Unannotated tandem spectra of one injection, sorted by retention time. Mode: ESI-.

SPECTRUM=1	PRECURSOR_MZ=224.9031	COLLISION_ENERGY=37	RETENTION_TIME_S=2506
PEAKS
> 126.905		999
END

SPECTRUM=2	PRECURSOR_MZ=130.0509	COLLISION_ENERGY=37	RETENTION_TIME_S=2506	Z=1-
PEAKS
> 117.946		999
> 56.916		943
> 122.533		940
> 123.193		940
> 50.776		816
END

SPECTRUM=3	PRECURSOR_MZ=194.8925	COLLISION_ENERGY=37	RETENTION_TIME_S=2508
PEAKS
> 126.905		999
END

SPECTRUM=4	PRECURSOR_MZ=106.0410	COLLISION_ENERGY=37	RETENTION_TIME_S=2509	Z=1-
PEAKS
> 106.041		999
> 72.611		206
> 72.607		186
> 54.414		120
END

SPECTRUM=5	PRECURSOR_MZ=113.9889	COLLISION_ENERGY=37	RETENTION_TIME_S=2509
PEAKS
> 52.564		999
> 67.479		962
> 64.688		902
> 64.872		868
END

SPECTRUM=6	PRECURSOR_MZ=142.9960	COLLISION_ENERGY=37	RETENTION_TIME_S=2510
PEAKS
> 75.009		999
> 72.079		94
> 106.855		42
END

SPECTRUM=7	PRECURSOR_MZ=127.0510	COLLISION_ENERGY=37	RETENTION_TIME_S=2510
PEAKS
> 126.905		999
END

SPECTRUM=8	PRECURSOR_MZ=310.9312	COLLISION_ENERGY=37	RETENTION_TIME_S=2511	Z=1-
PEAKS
> 174.956		999
> 83.630		188
> 56.352		165
> 73.602		163
> 66.851		162
END

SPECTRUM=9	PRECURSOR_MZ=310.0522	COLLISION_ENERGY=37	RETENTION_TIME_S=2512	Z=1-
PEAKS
> 102.056		999
> 254.167		810
> 82.030		805
> 167.010		763
> 74.892		670
END

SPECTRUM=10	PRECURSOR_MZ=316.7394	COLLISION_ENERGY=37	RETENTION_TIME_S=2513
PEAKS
> 316.740		999
> 126.905		313
> 112.986		117
> 70.947		114
> 276.172		19
> 264.725		19
> 124.005		19
> 80.107		18
> 267.735		18
> 240.112		17
> 181.104		16
END

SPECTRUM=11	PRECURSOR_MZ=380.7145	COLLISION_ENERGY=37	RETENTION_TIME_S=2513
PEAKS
> 126.905		999
> 380.714		103
END

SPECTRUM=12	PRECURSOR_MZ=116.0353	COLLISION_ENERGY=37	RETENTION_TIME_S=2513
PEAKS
> 116.035		999
> 74.025		997
> 50.361		904
> 51.308		866
END

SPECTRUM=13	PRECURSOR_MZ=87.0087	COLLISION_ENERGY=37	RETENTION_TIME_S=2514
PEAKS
> 60.626		999
> 59.603		918
> 57.410		822
> 50.023		748
END

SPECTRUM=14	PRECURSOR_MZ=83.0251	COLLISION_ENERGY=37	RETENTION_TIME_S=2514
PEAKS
> 83.025		999
> 54.854		136
> 54.169		127
END

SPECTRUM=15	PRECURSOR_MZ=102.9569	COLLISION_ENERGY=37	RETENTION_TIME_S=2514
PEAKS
> 82.033		999
> 57.034		987
> 55.153		852
> 54.563		849
> 51.216		840
> 56.167		826
> 52.110		818
> 76.137		791
END

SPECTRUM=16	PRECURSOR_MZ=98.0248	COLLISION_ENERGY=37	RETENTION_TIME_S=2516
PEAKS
> 98.024		999
> 84.488		989
> 87.670		964
> 67.775		927
> 90.249		924
END

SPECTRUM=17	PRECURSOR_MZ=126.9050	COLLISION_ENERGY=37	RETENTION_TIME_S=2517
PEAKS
> 126.905		999
END

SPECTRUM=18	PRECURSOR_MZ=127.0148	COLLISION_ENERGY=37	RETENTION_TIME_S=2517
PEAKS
> 126.905		999
END

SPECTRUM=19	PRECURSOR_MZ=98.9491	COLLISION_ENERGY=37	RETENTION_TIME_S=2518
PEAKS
> 98.949		999
> 86.293		29
> 53.149		23
> 72.236		21
> 65.889		21
> 51.366		20
END

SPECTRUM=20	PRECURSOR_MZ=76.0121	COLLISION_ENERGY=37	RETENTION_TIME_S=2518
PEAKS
> 76.012		999
> 71.988		159
> 59.900		150
END

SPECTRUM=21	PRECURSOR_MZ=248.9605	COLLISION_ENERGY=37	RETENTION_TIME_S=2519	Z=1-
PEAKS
> 112.986		999
> 70.978		760
> 97.390		150
> 208.192		121
> 215.323		112
> 102.822		101
> 94.210		100
END

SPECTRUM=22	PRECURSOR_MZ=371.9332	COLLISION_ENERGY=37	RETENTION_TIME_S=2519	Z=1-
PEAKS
> 126.905		999
> 226.528		211
> 57.810		209
> 290.541		205
> 94.247		205
> 124.275		203
> 84.314		201
> 79.248		188
> 103.291		187
> 307.849		187
> 137.403		182
> 157.730		182
> 161.819		168
END

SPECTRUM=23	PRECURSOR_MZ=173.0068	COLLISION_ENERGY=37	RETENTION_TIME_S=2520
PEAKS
> 75.009		999
> 154.948		341
END

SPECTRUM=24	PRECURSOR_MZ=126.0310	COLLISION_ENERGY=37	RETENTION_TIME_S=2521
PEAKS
> 72.023		999
> 126.031		887
> 116.082		460
END

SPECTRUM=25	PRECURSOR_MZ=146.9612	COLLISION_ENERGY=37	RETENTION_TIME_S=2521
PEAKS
> 135.005		999
> 53.077		918
> 96.118		851
> 133.840		827
END

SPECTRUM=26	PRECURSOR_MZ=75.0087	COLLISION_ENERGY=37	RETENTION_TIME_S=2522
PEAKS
> 75.009		999
> 72.993		69
> 71.684		14
END

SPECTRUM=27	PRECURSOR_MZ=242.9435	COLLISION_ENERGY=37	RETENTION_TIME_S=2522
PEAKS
> 174.957		999
> 146.961		648
> 118.967		162
> 110.148		63
> 75.061		63
END

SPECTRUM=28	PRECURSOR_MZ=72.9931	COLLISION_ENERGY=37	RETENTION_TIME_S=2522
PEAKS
> 72.993		999
> 71.214		742
END

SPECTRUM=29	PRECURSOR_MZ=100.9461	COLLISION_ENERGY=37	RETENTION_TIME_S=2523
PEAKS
> 100.946		999
> 51.936		82
> 82.414		66
> 70.999		64
END

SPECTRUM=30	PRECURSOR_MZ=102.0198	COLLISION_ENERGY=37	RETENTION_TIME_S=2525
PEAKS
> 72.349		999
> 72.050		782
> 90.235		619
END

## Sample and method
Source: Mus musculus
Acquired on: Thermo Q Exactive Plus Orbitrap
Study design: Primary hepatocytes from GLS2 knockout and wild-type mice were compared after a glutamine-free period and 60 min of glutamine resupply. The aim was to find metabolite features altered by GLS2 loss and to test a retention time prediction model for identifying them.
Material: primary hepatocytes
Genotype: GLS2 knockout
Treatment: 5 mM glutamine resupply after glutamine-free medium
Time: 60 min after glutamine
Sample: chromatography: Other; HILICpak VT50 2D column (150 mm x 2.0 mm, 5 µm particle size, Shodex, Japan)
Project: GLS2KO vs WT mouse hepatocytes
